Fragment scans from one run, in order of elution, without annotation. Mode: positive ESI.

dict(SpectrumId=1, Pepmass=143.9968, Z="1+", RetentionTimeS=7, masses=[84.9598, 97.0075, 102.9703, 120.0236, 120.9808, 121.9664, 122.0192], heights=[100, 13, 19, 37, 5, 10, 37])

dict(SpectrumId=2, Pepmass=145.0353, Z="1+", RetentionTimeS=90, masses=[84.9597, 97.0077, 102.9701, 121.9662, 122.0192], heights=[26, 10, 6, 19, 100])

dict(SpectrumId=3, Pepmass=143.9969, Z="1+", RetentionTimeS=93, masses=[78.9972, 84.9598, 97.0075, 102.9702, 120.0236, 121.9663, 122.0191], heights=[3, 100, 15, 18, 45, 8, 45])

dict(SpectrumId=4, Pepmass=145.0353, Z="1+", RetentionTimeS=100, masses=[84.9598, 97.0076, 121.9661, 122.0191], heights=[29, 6, 17, 100])

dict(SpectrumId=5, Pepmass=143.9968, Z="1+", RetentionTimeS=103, masses=[84.9598, 97.0077, 102.9702, 120.0236, 121.9661, 122.0191], heights=[100, 10, 17, 45, 7, 35])

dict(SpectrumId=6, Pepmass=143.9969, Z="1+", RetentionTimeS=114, masses=[84.9598, 97.0076, 102.9704, 120.0235, 120.9812, 121.9661, 122.0191], heights=[100, 15, 20, 48, 5, 13, 44])

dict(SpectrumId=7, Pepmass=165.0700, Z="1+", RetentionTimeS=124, masses=[63.8833, 120.0805, 142.9668, 165.0700], heights=[4, 52, 100, 62])

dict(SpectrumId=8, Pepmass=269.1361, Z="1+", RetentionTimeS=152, masses=[50.9550, 56.9514, 59.0636, 70.0654, 81.9535, 110.0714, 132.8971, 156.0769, 157.1080, 164.0270, 247.9679, 269.1356], heights=[5, 6, 6, 6, 5, 12, 7, 8, 11, 6, 8, 100])

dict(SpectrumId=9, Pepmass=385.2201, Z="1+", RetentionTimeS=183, masses=[69.9276, 70.0655, 86.0965, 241.1720, 385.2199], heights=[2, 3, 13, 2, 100])

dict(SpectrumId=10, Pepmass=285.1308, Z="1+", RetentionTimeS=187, masses=[90.0834, 121.0651, 145.0657, 199.0762, 221.9822, 249.0912, 267.1019, 285.1312], heights=[2, 11, 3, 4, 3, 4, 18, 100])

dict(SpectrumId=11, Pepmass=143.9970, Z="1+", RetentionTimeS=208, masses=[60.9581, 62.9295, 78.9973, 79.0179, 84.9598, 97.0076, 102.0132, 102.9703, 103.0544, 103.9553, 120.0236, 120.9810, 121.9662, 122.0192], heights=[7, 13, 9, 4, 100, 30, 4, 13, 4, 4, 68, 7, 68, 85])

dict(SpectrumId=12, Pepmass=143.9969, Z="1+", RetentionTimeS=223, masses=[60.9582, 62.9295, 78.9972, 79.0182, 84.9598, 88.0232, 97.0077, 102.0129, 102.9703, 103.0544, 103.9556, 120.0236, 121.9661, 122.0192], heights=[7, 15, 9, 4, 89, 4, 28, 4, 15, 7, 10, 82, 78, 100])

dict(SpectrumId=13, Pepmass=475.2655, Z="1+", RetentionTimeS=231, masses=[122.0716, 180.1018, 181.1053, 249.1362, 475.2719], heights=[14, 100, 26, 3, 4])

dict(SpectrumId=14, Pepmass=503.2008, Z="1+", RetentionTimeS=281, masses=[58.9654, 85.9643, 95.8948, 152.1410, 197.0927, 265.0694, 440.2425, 478.7365, 503.1982], heights=[5, 6, 5, 6, 5, 100, 5, 7, 13])

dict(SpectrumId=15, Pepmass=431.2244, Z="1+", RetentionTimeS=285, masses=[55.9958, 78.0279, 219.2655, 224.2654, 304.3679, 349.3541, 431.2243], heights=[7, 6, 7, 7, 7, 8, 100])

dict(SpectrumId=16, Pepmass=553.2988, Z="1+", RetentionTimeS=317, masses=[83.9722, 148.0729, 202.0838, 203.0872, 264.8425, 327.1681, 448.8588], heights=[4, 20, 100, 8, 4, 25, 5])

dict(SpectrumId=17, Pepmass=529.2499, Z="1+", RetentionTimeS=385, masses=[58.0078, 198.9742, 311.1987, 367.8501, 378.0254, 432.3780, 437.2047, 467.5206, 529.2542], heights=[5, 100, 6, 7, 6, 8, 84, 7, 16])

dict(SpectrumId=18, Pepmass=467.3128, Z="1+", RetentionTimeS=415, masses=[126.0218, 154.9410, 181.8580, 467.3128], heights=[27, 7, 8, 100])

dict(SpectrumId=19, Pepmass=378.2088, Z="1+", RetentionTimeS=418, masses=[53.9386, 67.9982, 314.9531, 335.1672, 336.9855, 337.1819, 338.1871, 355.1937], heights=[3, 4, 5, 21, 4, 100, 9, 55])

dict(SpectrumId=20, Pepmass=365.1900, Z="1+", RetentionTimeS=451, masses=[70.9580, 101.8647, 201.1684, 213.1629, 279.1043, 281.1194, 283.1353, 297.1127, 299.1307, 301.1458, 302.1497, 309.1840, 311.2361, 319.1219, 319.1561, 323.1968, 324.1631], heights=[4, 4, 4, 4, 23, 36, 24, 4, 17, 100, 5, 12, 4, 7, 69, 6, 5])

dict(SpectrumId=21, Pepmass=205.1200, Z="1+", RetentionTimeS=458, masses=[72.9374, 113.9636, 131.9741, 154.9901, 205.1227], heights=[8, 100, 41, 9, 17])

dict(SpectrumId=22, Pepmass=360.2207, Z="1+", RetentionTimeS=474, masses=[319.1942, 320.1965, 337.2047, 338.2063], heights=[100, 13, 88, 6])

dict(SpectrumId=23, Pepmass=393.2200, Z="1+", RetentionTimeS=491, masses=[52.0292, 133.1783, 140.8275, 307.1351, 309.1502, 311.1657, 327.1644, 329.1772, 330.1805, 347.1885, 384.8794], heights=[4, 5, 5, 12, 24, 8, 15, 100, 11, 28, 5])

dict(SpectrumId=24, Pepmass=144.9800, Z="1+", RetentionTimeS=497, masses=[62.9294, 103.9555, 121.9661, 144.9820], heights=[19, 13, 100, 4])

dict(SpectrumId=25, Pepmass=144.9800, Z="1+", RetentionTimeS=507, masses=[62.9294, 103.9555, 121.9661, 144.9821], heights=[16, 12, 100, 5])

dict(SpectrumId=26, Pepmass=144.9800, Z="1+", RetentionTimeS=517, masses=[62.9295, 103.9555, 121.9661, 144.9822], heights=[17, 12, 100, 5])

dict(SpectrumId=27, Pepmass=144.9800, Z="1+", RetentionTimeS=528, masses=[62.9295, 103.9555, 121.9661, 144.9823], heights=[20, 13, 100, 4])

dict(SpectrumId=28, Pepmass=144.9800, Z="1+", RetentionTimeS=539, masses=[62.9294, 103.9556, 120.9652, 121.9661, 144.9819], heights=[19, 12, 4, 100, 4])

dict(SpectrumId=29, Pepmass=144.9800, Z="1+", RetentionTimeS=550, masses=[62.9295, 103.9555, 121.9662, 144.9824], heights=[17, 12, 100, 5])

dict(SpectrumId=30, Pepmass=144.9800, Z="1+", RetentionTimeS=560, masses=[62.9295, 103.9556, 121.9662, 144.9821], heights=[18, 14, 100, 4])

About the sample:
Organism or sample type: Rattus
Instrument: Q Exactive
Preparation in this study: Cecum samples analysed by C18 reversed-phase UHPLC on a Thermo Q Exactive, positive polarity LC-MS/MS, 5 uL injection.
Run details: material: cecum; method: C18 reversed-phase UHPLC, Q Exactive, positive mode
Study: SEED - Rat Cecum
MassIVE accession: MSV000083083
